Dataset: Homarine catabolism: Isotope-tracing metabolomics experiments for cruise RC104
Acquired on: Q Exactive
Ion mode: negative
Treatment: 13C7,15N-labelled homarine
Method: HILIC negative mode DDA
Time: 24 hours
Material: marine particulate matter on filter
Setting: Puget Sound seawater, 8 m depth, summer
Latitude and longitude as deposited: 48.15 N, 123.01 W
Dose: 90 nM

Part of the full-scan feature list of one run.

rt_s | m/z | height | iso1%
638 | 211.2788 | 2.4e4 | -
638 | 96.7223 | 2.1e4 | -
638 | 174.8275 | 1.7e4 | -
638 | 99.0074 | 1.4e4 | -
639 | 68.0129 | 4.5e4 | -
639 | 66.0085 | 2.6e4 | -
639 | 130.0498 | 2.5e4 | -
639 | 84.0191 | 1.4e4 | -
641 | 196.0643 | 1.8e4 | -
641 | 348.8881 | 1.4e4 | -
642 | 98.9727 | 1.1e5 | -
642 | 164.8385 | 9.8e4 | -
642 | 219.0450 | 4.4e4 | -
642 | 157.0510 | 3.8e4 | -
642 | 195.9756 | 1.9e4 | -
644 | 181.0709 | 2.7e4 | -
644 | 96.9589 | 2.7e4 | -
644 | 251.9449 | 1.3e4 | -
645 | 61.9980 | 2.6e4 | -
645 | 95.9845 | 1.6e4 | -
645 | 76.9576 | 1.5e4 | -
645 | 283.6315 | 1.4e4 | -
645 | 146.0965 | 1.4e4 | -
645 | 187.0968 | 1.3e4 | -
646 | 116.0027 | 7.5e4 | -
647 | 116.0341 | 2.7e4 | -
647 | 148.0636 | 2.3e4 | -
647 | 145.0609 | 1.9e4 | -
647 | 119.0338 | 1.8e4 | -
647 | 119.9968 | 1.3e4 | -
649 | 96.7224 | 2.1e4 | -
649 | 169.8344 | 1.4e4 | -
649 | 248.9730 | 1.2e4 | -
650 | 164.8384 | 1.0e5 | -
650 | 147.0666 | 4.6e4 | -
650 | 63.9913 | 4.4e4 | -
650 | 90.0085 | 3.4e4 | -
650 | 211.2789 | 2.3e4 | -
650 | 137.0342 | 2.0e4 | -
650 | 197.0378 | 1.3e4 | -
